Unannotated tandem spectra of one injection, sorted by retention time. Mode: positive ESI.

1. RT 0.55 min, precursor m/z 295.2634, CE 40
[55.935,14; 84.960,54; 174.900,29; 180.888,46; 190.872,26; 192.911,30; 197.891,33; 201.865,29; 208.883,100; 219.875,32; 226.894,80; 236.878,58; 248.900,50; 250.893,68; 254.889,49; 266.912,30; 268.904,63; 281.912,32]

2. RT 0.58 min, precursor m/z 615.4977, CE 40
[50.077,4; 69.011,4; 162.930,4; 300.980,6; 320.887,5; 446.853,5; 615.494,100]

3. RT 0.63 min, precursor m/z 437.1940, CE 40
[199.045,3; 214.151,3; 214.192,13; 214.234,11; 300.956,8; 437.190,100]

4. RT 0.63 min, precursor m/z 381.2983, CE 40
[50.009,8; 84.961,8; 106.991,9; 111.069,8; 208.938,9; 300.973,12; 318.250,10; 381.302,100]

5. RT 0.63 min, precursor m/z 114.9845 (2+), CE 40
[62.394,26; 68.983,12; 84.602,12; 132.959,14; 185.254,13; 196.367,13; 215.456,63; 215.482,100]

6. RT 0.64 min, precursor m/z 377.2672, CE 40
[218.025,44; 241.900,6; 293.813,6; 300.958,11; 377.267,100]

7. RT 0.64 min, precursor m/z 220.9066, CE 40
[58.066,100; 74.061,5; 104.108,3; 148.076,6; 160.076,7; 174.901,5; 192.911,5; 220.906,8]

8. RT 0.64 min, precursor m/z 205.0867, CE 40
[58.066,100; 145.967,4; 146.060,5; 177.957,7; 190.998,6; 191.972,6]

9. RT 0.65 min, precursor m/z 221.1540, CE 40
[58.066,100; 74.061,4; 104.107,3; 146.060,3; 148.076,6; 160.076,7; 174.901,4; 192.912,4; 202.896,4]

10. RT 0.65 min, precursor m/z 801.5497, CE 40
[69.101,10; 73.091,9; 81.070,12; 113.880,11; 144.877,12; 184.073,15; 300.912,15; 300.980,35; 322.310,11; 472.716,15; 475.795,12; 801.546,100]

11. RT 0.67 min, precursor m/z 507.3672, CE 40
[88.883,8; 185.040,7; 218.828,23; 218.855,27; 507.368,100]

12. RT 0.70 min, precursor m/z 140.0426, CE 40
[97.007,32; 116.966,51; 125.024,100; 130.982,64]

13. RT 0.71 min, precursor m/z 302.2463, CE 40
[55.055,5; 55.935,3; 58.970,3; 164.107,6; 181.051,4; 195.209,3; 220.171,7; 302.247,100]

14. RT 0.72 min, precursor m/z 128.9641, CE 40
[50.029,47; 50.454,54; 60.834,54; 62.466,100; 62.566,50; 69.875,50; 70.353,49]

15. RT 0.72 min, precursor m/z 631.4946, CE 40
[175.089,6; 300.959,22; 631.490,100]

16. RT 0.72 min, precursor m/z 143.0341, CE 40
[51.875,10; 52.137,9; 53.672,9; 62.380,14; 84.960,100; 93.092,10; 143.034,27]

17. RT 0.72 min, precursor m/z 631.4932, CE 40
[71.881,7; 148.908,8; 216.116,76; 223.280,7; 300.954,19; 392.075,8; 631.493,100]

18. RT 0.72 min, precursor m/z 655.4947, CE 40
[51.901,10; 300.986,23; 565.771,14; 655.492,100]

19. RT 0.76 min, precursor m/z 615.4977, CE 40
[51.039,4; 65.906,4; 67.055,7; 75.900,4; 81.071,5; 99.082,4; 300.958,10; 442.474,4; 615.494,100]

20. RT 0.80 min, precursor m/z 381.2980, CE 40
[152.854,10; 215.156,68; 215.181,27; 269.015,8; 300.968,30; 381.301,100]

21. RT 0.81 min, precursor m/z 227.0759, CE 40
[55.935,30; 90.977,8; 130.982,11; 144.997,15; 167.070,9; 168.925,7; 169.933,8; 183.912,100; 185.029,11; 185.928,6; 187.045,6; 196.920,9; 201.923,49; 203.939,10; 209.928,8; 213.923,12; 219.933,14; 227.075,5]

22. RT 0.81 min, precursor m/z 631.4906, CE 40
[71.993,7; 79.067,8; 108.881,7; 112.025,8; 121.117,8; 130.949,9; 150.832,8; 297.929,8; 300.956,19; 301.013,9; 631.489,100]

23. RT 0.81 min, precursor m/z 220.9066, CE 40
[58.066,100; 74.061,4; 104.107,5; 148.076,7; 160.076,7; 174.901,4; 192.912,4; 202.896,3; 220.906,9]

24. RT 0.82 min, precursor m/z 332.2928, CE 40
[84.960,7; 208.885,8; 213.836,100; 239.019,6; 300.956,31; 332.292,52]

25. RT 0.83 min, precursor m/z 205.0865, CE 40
[58.066,100; 108.081,4; 145.966,3; 146.060,3; 159.080,3; 177.956,4; 190.997,4; 191.972,3]

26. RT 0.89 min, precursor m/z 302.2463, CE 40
[55.055,4; 77.977,3; 83.086,6; 164.107,12; 208.883,4; 216.028,19; 216.055,15; 220.169,9; 302.247,100]

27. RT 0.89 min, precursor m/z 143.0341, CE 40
[56.965,12; 84.960,100; 102.971,15; 143.035,31]

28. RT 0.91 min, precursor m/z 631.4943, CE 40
[75.908,11; 75.989,11; 117.871,11; 140.071,10; 248.890,12; 280.138,10; 300.977,20; 631.493,100]

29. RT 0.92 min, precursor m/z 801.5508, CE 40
[94.896,13; 100.906,15; 300.914,16; 300.973,43; 465.441,14; 470.291,15; 801.546,100]

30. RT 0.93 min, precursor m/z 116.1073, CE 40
[56.965,5; 62.511,12; 72.706,4; 84.960,100; 102.970,10]

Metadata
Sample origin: Triticum aestivum
Acquired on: Thermo Q Exactive HF-X Orbitrap
Extract: 80% methanol
Strain: Zhoumai 22
Material: grain
Method: positive polarity, C18
Sample: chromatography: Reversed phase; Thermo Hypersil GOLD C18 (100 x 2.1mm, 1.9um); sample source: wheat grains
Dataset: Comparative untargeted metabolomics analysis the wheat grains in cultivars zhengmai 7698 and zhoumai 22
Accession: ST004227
